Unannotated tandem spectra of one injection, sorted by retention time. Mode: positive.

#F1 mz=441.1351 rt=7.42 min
293.091 52 / 150.064 123 / 149.124 47 / 149.060 636 / 132.052 87 /
131.050 999 / 121.065 629 / 104.059 66 / 103.054 565 / 99.048 41 /
93.069 236 / 91.055 95 / 79.052 94

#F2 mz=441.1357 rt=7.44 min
375.115 24 / 151.105 26 / 151.057 36 / 150.063 83 / 149.061 419 /
132.055 101 / 131.049 999 / 127.039 38 / 121.065 747 / 105.065 103 /
105.042 41 / 104.055 27 / 103.053 402 / 93.070 146 / 79.055 25 /
77.039 40 / 69.032 33

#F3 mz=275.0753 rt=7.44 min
132.053 165 / 131.049 999 / 103.058 148 / 77.035 54 / 69.035 96

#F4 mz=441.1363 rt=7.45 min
357.970 16 / 275.085 33 / 163.086 19 / 159.038 16 / 150.065 68 /
149.058 511 / 132.055 95 / 131.049 999 / 127.038 58 / 122.068 59 /
121.064 684 / 107.048 27 / 105.067 37 / 104.058 57 / 103.054 485 /
94.072 17 / 93.069 163 / 91.053 47 / 79.055 34 / 77.039 44

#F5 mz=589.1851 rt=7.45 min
439.131 44 / 297.115 74 / 293.111 40 / 280.117 41 / 279.136 107 /
279.098 92 / 275.087 44 / 251.099 42 / 197.097 37 / 177.057 41 /
167.074 42 / 149.058 626 / 132.055 102 / 131.048 999 / 122.069 51 /
121.066 492 / 121.033 36 / 103.054 267 / 93.070 183 / 79.054 36

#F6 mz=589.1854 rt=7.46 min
297.170 45 / 297.108 69 / 279.100 108 / 269.108 32 / 251.117 60 /
239.095 34 / 227.100 33 / 191.141 28 / 150.069 55 / 149.060 751 /
147.037 37 / 132.051 78 / 131.049 999 / 122.069 35 / 121.065 339 /
119.046 48 / 109.025 36 / 105.068 50 / 103.094 38 / 103.053 324 /
93.072 75 / 77.036 58

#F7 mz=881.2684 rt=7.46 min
715.235 178 / 591.214 93 / 590.220 170 / 589.207 431 / 571.189 130 /
442.169 77 / 441.158 351 / 424.167 127 / 423.142 593 / 321.109 73 /
305.100 94 / 303.085 129 / 297.114 138 / 293.106 316 / 279.101 112 /
275.090 232 / 150.059 80 / 149.059 704 / 132.051 95 / 131.049 999 /
121.066 85 / 103.055 179

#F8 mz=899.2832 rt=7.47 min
881.306 45 / 607.214 46 / 589.204 132 / 571.204 62 / 442.167 83 /
441.150 318 / 423.131 119 / 315.129 39 / 303.085 60 / 297.170 39 /
297.111 204 / 295.108 35 / 294.101 158 / 293.101 999 / 279.105 34 /
276.088 57 / 275.092 128 / 167.074 47 / 150.064 48 / 149.058 466 /
132.049 94 / 131.049 793

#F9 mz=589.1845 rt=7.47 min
423.138 43 / 298.135 39 / 297.109 81 / 280.119 58 / 279.101 81 /
275.094 37 / 269.118 49 / 251.101 84 / 223.100 37 / 203.069 45 /
191.142 78 / 177.052 36 / 150.064 77 / 149.059 739 / 147.040 58 /
132.053 168 / 131.049 999 / 121.065 430 / 109.028 47 / 104.056 47 /
103.055 433 / 93.072 56

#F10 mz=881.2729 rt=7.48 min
864.321 58 / 715.240 81 / 590.209 140 / 589.203 399 / 571.206 82 /
442.164 66 / 441.257 55 / 441.152 209 / 424.158 95 / 423.141 507 /
321.100 57 / 303.085 120 / 297.107 114 / 293.103 199 / 279.099 107 /
275.088 256 / 150.062 86 / 149.059 568 / 132.052 84 / 131.049 999 /
121.066 178 / 103.051 153

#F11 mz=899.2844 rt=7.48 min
715.240 38 / 607.208 40 / 590.179 47 / 589.199 98 / 571.207 50 /
442.158 42 / 441.151 347 / 423.139 115 / 321.097 66 / 303.083 114 /
298.112 54 / 297.110 151 / 294.110 130 / 293.101 999 / 275.090 151 /
167.072 61 / 149.060 420 / 132.054 77 / 131.048 721 / 121.062 51 /
103.055 88 / 81.027 34

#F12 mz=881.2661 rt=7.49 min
715.252 110 / 590.204 125 / 589.210 182 / 571.184 150 / 441.157 212 /
424.217 65 / 424.143 145 / 423.145 500 / 321.091 83 / 303.091 141 /
297.111 138 / 293.144 99 / 293.099 302 / 279.100 160 / 275.093 174 /
247.093 61 / 150.063 78 / 149.059 580 / 132.054 107 / 131.049 999 /
121.063 86 / 103.056 88

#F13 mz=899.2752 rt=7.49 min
590.196 81 / 589.211 93 / 571.220 56 / 571.184 51 / 442.154 105 /
441.155 292 / 423.150 160 / 321.091 46 / 315.119 53 / 303.086 105 /
297.111 142 / 294.100 232 / 293.101 999 / 279.100 44 / 276.093 44 /
275.094 161 / 251.101 37 / 150.065 48 / 149.060 372 / 132.051 58 /
131.049 937 / 103.056 56

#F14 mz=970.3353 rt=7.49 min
496.218 19 / 495.238 29 / 494.275 70 / 494.199 154 / 459.199 17 /
442.171 16 / 442.016 19 / 441.154 69 / 313.113 22 / 312.113 80 /
311.111 385 / 297.170 17 / 297.099 31 / 294.105 209 / 293.102 999 /
149.060 122 / 132.056 21 / 131.050 57

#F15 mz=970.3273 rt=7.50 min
735.285 15 / 511.189 17 / 496.212 16 / 495.196 34 / 494.204 130 /
459.174 19 / 442.314 17 / 442.160 29 / 441.156 67 / 312.121 66 /
311.114 389 / 297.112 24 / 295.101 23 / 294.102 157 / 293.102 999 /
281.117 44 / 276.098 16 / 275.084 16 / 149.061 83 / 131.051 62

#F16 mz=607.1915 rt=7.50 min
441.158 21 / 379.068 27 / 297.121 65 / 294.105 38 / 293.100 190 /
276.102 24 / 275.085 107 / 149.059 252 / 133.067 31 / 132.052 100 /
131.049 999 / 127.036 22 / 121.069 100 / 110.084 24 / 103.052 86 /
93.069 38

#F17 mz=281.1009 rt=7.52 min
134.070 131 / 133.066 999 / 131.047 131 / 106.089 65 / 105.069 461 /
103.056 78 / 102.045 47 / 79.056 44

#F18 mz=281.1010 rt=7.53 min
235.069 23 / 165.084 27 / 134.066 130 / 133.065 999 / 131.051 60 /
106.093 33 / 106.073 36 / 105.107 24 / 105.070 436 / 103.052 62 /
79.052 51

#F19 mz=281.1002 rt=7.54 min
185.073 14 / 134.066 110 / 133.065 999 / 131.050 40 / 115.064 16 /
106.074 31 / 105.070 435 / 105.040 13 / 103.053 66 / 99.089 13 /
91.052 22 / 79.053 77 / 77.038 44

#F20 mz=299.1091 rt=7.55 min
172.088 34 / 149.054 36 / 131.049 167 / 106.074 128 / 105.070 999 /
104.059 33 / 103.056 138 / 91.052 31 / 79.053 110

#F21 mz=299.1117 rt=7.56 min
131.049 226 / 119.091 33 / 106.070 132 / 105.070 999 / 103.053 146 /
95.086 46 / 77.036 46

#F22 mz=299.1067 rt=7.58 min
251.152 49 / 225.091 44 / 131.052 141 / 123.087 55 / 106.072 205 /
105.069 999 / 104.062 49 / 103.054 101 / 91.054 69 / 79.054 110

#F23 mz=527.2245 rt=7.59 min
340.108 46 / 339.107 135 / 178.060 109 / 177.055 999 / 145.026 55 /
135.117 41 / 131.050 45 / 97.063 38 / 93.070 41

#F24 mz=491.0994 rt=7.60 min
289.056 46 / 288.055 185 / 287.057 999 / 275.151 34 / 191.190 44 /
177.061 56 / 159.136 44 / 149.057 44 / 131.049 112 / 127.058 35 /
69.033 35

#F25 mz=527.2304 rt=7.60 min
461.201 28 / 427.208 30 / 349.179 32 / 340.098 39 / 339.212 32 /
339.106 152 / 321.091 56 / 198.090 30 / 195.074 52 / 179.072 35 /
178.062 115 / 177.054 999 / 153.128 44 / 149.072 34 / 145.028 44 /
131.049 41

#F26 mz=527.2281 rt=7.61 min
340.118 52 / 339.106 109 / 329.282 29 / 195.070 40 / 178.062 164 /
177.054 999 / 171.139 57 / 167.060 32 / 153.130 31 / 145.024 37 /
135.117 52 / 131.050 40 / 99.072 39 / 97.064 40 / 83.049 28 /
81.074 38

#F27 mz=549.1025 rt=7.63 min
303.092 73 / 302.151 50 / 302.073 175 / 301.068 999 / 177.051 52

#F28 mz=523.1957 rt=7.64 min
339.111 157 / 321.092 106 / 195.070 39 / 178.057 83 / 177.054 999 /
145.029 61

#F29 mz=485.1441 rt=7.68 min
339.107 171 / 293.097 89 / 249.088 72 / 195.067 95 / 179.061 56 /
178.060 113 / 177.054 999 / 159.119 51 / 149.060 75 / 147.070 62 /
131.046 196 / 129.056 186 / 117.057 57 / 85.028 303 / 71.050 172

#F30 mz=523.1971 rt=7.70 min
444.267 28 / 339.217 26 / 339.102 136 / 325.108 27 / 325.072 27 /
321.095 82 / 318.063 28 / 317.062 27 / 199.175 25 / 195.070 32 /
178.058 115 / 177.055 999 / 163.038 33 / 150.095 25 / 145.029 38 /
131.049 33

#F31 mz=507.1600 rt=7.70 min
340.119 79 / 339.237 54 / 339.104 212 / 309.128 55 / 293.100 57 /
276.079 52 / 195.071 55 / 178.054 156 / 177.053 999 / 150.062 64 /
149.057 73 / 145.039 52 / 142.079 59 / 132.054 91 / 131.051 237

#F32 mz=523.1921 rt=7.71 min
341.111 17 / 340.114 21 / 339.109 105 / 321.089 57 / 307.082 21 /
279.080 19 / 195.069 29 / 178.060 126 / 177.054 999 / 164.037 18 /
163.039 71 / 149.064 19 / 145.040 35 / 131.054 24 / 82.977 19 /
62.044 24

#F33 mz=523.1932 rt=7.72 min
393.205 22 / 340.126 33 / 339.107 97 / 322.112 24 / 321.097 52 /
318.048 22 / 317.059 23 / 178.062 118 / 177.055 999 / 164.050 32 /
163.035 110 / 149.103 26 / 145.029 22 / 131.077 26 / 121.067 27

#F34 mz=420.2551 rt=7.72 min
213.165 49 / 212.164 316 / 209.115 76 / 193.146 36 / 192.113 139 /
191.209 48 / 191.107 999 / 173.098 90 / 163.110 93 / 147.111 33 /
145.100 178 / 137.130 56 / 135.115 36 / 135.041 60 / 109.098 40 /
109.069 38 / 98.062 41 / 91.055 100

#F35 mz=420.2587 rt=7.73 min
307.733 50 / 212.162 282 / 209.115 60 / 192.111 86 / 191.106 999 /
173.098 65 / 163.110 106 / 147.114 35 / 145.102 107 / 145.072 30 /
135.112 40 / 105.071 59 / 91.054 105 / 84.044 31 / 69.048 29

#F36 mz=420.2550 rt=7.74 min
213.172 53 / 212.165 251 / 209.110 52 / 192.113 98 / 191.106 999 /
189.085 41 / 174.096 36 / 173.092 66 / 164.116 47 / 163.107 142 /
147.115 71 / 145.100 202 / 135.046 41 / 102.054 38 / 91.055 76 /
81.072 67 / 79.052 36

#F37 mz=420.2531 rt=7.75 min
320.160 40 / 212.164 284 / 192.108 130 / 191.106 999 / 173.103 42 /
163.115 51 / 145.102 153 / 135.113 32 / 127.042 34 / 119.072 32 /
105.067 42 / 102.054 32 / 91.055 92

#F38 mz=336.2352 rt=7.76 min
301.261 157 / 301.216 233 / 255.213 250 / 191.108 271 / 177.053 307 /
163.147 309 / 151.073 161 / 149.132 315 / 149.061 241 / 145.103 162 /
145.027 196 / 135.117 843 / 133.101 363 / 121.102 379 / 111.115 176 /
109.100 999 / 107.086 274 / 105.072 214 / 95.086 277 / 93.072 262 /
81.069 275 / 69.069 190

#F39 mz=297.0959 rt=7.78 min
164.063 54 / 149.060 64 / 133.046 62 / 131.049 588 / 122.058 76 /
121.064 562 / 103.053 999 / 95.047 58 / 93.070 397 / 91.053 121 /
79.059 76 / 77.038 148

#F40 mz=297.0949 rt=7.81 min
178.210 36 / 149.063 92 / 143.098 37 / 132.051 112 / 131.050 818 /
122.065 87 / 121.066 977 / 105.081 77 / 104.056 98 / 103.056 999 /
94.072 74 / 93.070 756 / 92.065 43 / 91.054 340 / 79.055 98 /
77.038 225

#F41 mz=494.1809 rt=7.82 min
297.110 135 / 280.113 102 / 279.101 286 / 150.071 92 / 149.059 999 /
132.051 81 / 131.050 741 / 121.066 630 / 103.055 329 / 93.075 45

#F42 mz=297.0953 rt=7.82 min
149.062 120 / 132.057 62 / 131.049 996 / 129.060 30 / 122.069 104 /
121.111 36 / 121.065 864 / 105.046 30 / 104.057 96 / 103.055 999 /
94.071 32 / 93.070 700 / 92.059 76 / 91.055 243 / 81.033 90 /
80.080 30 / 79.053 188 / 77.039 236

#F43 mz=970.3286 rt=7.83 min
495.190 120 / 494.187 174 / 461.168 98 / 460.250 69 / 460.167 329 /
459.165 999 / 313.114 51 / 298.110 132 / 297.113 954 / 279.097 259 /
149.060 143 / 131.046 67

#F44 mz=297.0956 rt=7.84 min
149.058 154 / 132.053 96 / 131.050 641 / 122.066 89 / 121.064 999 /
105.047 32 / 104.058 64 / 103.054 884 / 95.057 25 / 94.072 45 /
93.070 642 / 91.892 31 / 91.054 277 / 81.032 36 / 79.052 74 /
77.038 250

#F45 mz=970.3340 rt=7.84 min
496.262 38 / 495.215 69 / 494.194 208 / 461.217 53 / 461.162 42 /
460.178 196 / 459.165 967 / 298.116 94 / 297.111 999 / 280.106 37 /
279.098 133 / 149.057 154 / 131.047 66

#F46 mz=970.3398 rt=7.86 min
955.178 49 / 665.867 57 / 495.208 66 / 494.193 320 / 461.163 74 /
460.169 340 / 459.169 799 / 299.123 52 / 298.125 177 / 297.114 999 /
280.104 46 / 279.105 229 / 149.062 51 / 131.051 76 / 121.064 48

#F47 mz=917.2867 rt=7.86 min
621.242 45 / 460.162 63 / 459.160 155 / 441.153 45 / 427.152 51 /
335.108 54 / 321.103 57 / 298.118 149 / 297.110 999 / 293.097 73 /
280.109 94 / 279.103 517 / 269.119 70 / 191.061 63 / 173.043 45 /
150.063 75 / 149.059 680 / 132.049 49 / 131.050 291 / 122.065 45 /
121.068 135 / 103.055 89

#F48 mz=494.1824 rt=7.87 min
453.108 51 / 297.109 46 / 280.094 40 / 279.105 257 / 150.061 111 /
149.061 999 / 131.092 81 / 131.048 633 / 122.067 55 / 121.066 503 /
104.084 43 / 103.052 237 / 93.071 119 / 85.033 69 / 77.040 40

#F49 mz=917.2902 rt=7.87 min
589.163 43 / 460.152 72 / 459.287 45 / 459.167 120 / 424.179 48 /
413.158 45 / 299.129 62 / 298.108 307 / 297.111 999 / 293.090 130 /
280.105 155 / 279.104 579 / 191.052 62 / 173.046 60 / 149.059 920 /
131.049 367 / 121.064 179 / 103.053 93 / 94.080 45

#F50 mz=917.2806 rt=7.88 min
656.230 59 / 460.170 78 / 459.157 279 / 441.174 47 / 413.184 53 /
409.951 53 / 298.115 130 / 297.111 999 / 293.097 81 / 281.178 46 /
280.104 108 / 279.102 555 / 191.052 60 / 151.058 67 / 150.065 60 /
149.059 747 / 131.049 251 / 121.065 97 / 103.052 92 / 93.070 61

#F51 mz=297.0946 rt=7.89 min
190.131 37 / 149.060 165 / 148.084 34 / 132.051 63 / 131.049 810 /
122.069 61 / 121.115 37 / 121.065 999 / 119.047 41 / 105.044 87 /
104.056 118 / 103.055 804 / 95.048 31 / 94.072 34 / 93.072 673 /
91.055 250 / 79.054 143 / 77.039 237

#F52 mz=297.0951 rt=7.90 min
149.058 140 / 132.052 111 / 131.050 743 / 122.070 79 / 121.064 999 /
104.060 90 / 103.055 910 / 95.048 58 / 93.069 702 / 91.055 339 /
79.051 174 / 77.039 305

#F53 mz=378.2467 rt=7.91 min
376.272 58 / 209.125 66 / 192.106 77 / 191.230 52 / 191.107 999 /
171.152 77 / 170.154 225 / 164.107 49 / 163.105 63 / 159.133 51 /
145.099 141 / 135.047 65 / 91.056 186

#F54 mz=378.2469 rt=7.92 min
209.110 61 / 192.106 191 / 191.107 999 / 173.096 126 / 170.155 375 /
163.113 77 / 161.090 79 / 145.130 96 / 145.099 299 / 135.119 82 /
135.042 56 / 91.051 144 / 85.030 64 / 81.070 57 / 74.073 60

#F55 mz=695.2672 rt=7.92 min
339.107 44 / 311.099 31 / 310.105 109 / 309.096 578 / 293.086 32 /
292.087 144 / 291.088 999 / 273.078 121 / 245.081 73 / 208.141 41 /
207.142 280 / 207.057 61 / 178.061 96 / 177.055 792 / 168.039 54 /
167.034 908 / 149.150 36 / 97.030 246

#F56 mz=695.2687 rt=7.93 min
471.137 24 / 339.107 38 / 310.099 38 / 309.098 290 / 293.083 25 /
292.093 98 / 291.086 999 / 274.071 24 / 273.076 59 / 246.080 47 /
245.079 66 / 234.105 18 / 225.147 30 / 208.142 29 / 207.135 180 /
178.061 64 / 177.054 729 / 168.037 66 / 167.033 727 / 149.098 26 /
121.031 20 / 97.030 230

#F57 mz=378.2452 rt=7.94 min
361.242 40 / 299.213 44 / 209.114 47 / 192.163 41 / 192.114 172 /
191.183 40 / 191.107 999 / 174.097 60 / 173.097 99 / 171.149 56 /
170.153 321 / 163.113 146 / 146.101 81 / 145.100 165 / 135.043 79 /
109.102 53 / 99.044 40 / 91.058 116 / 81.071 53 / 69.068 42

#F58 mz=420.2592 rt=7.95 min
341.170 32 / 212.162 326 / 209.113 67 / 193.114 36 / 192.111 118 /
191.107 999 / 173.095 82 / 163.110 109 / 146.107 35 / 145.102 98 /
91.052 100 / 82.023 44

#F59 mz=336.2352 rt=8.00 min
301.215 199 / 245.152 148 / 191.103 203 / 177.162 199 / 163.150 221 /
161.093 120 / 149.131 168 / 149.061 172 / 145.101 144 / 135.117 746 /
133.100 213 / 121.100 158 / 111.118 171 / 109.101 999 / 107.085 261 /
105.070 128 / 95.086 171 / 93.070 168 / 91.054 136 / 81.067 106 /
79.055 109 / 69.070 110

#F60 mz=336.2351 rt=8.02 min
318.244 119 / 301.212 180 / 255.212 116 / 177.163 160 / 163.147 212 /
151.073 155 / 149.130 334 / 149.061 227 / 145.104 129 / 135.116 710 /
133.101 356 / 123.118 128 / 121.099 215 / 111.118 249 / 109.101 999 /
107.086 307 / 105.069 145 / 95.086 144 / 93.070 316 / 91.056 129 /
81.070 153 / 67.054 154

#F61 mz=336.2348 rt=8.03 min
301.215 165 / 255.212 143 / 191.107 205 / 179.105 138 / 177.161 156 /
177.087 173 / 177.053 138 / 163.148 225 / 161.092 179 / 149.130 182 /
149.062 154 / 135.116 754 / 133.102 230 / 123.116 174 / 121.102 137 /
119.086 134 / 109.101 999 / 107.084 261 / 105.068 188 / 95.086 268 /
93.070 260 / 81.069 227

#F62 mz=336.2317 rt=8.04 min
318.237 144 / 301.226 226 / 191.106 238 / 179.102 161 / 161.093 157 /
149.132 263 / 149.060 236 / 147.115 183 / 147.082 173 / 135.116 795 /
133.106 142 / 123.113 171 / 121.104 177 / 111.115 261 / 109.101 999 /
107.086 337 / 105.071 247 / 95.086 284 / 93.070 222 / 81.069 233 /
79.053 174 / 69.070 195

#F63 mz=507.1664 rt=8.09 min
456.233 49 / 293.099 189 / 276.091 45 / 275.101 91 / 179.076 126 /
177.053 189 / 149.059 175 / 132.054 51 / 131.114 43 / 131.048 999 /
127.036 55

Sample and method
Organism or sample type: Eremophila arenaria
MS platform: micrOTOF-Q II
Phylogenetic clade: h
Setting: eremean
Material: leaf extract
Project: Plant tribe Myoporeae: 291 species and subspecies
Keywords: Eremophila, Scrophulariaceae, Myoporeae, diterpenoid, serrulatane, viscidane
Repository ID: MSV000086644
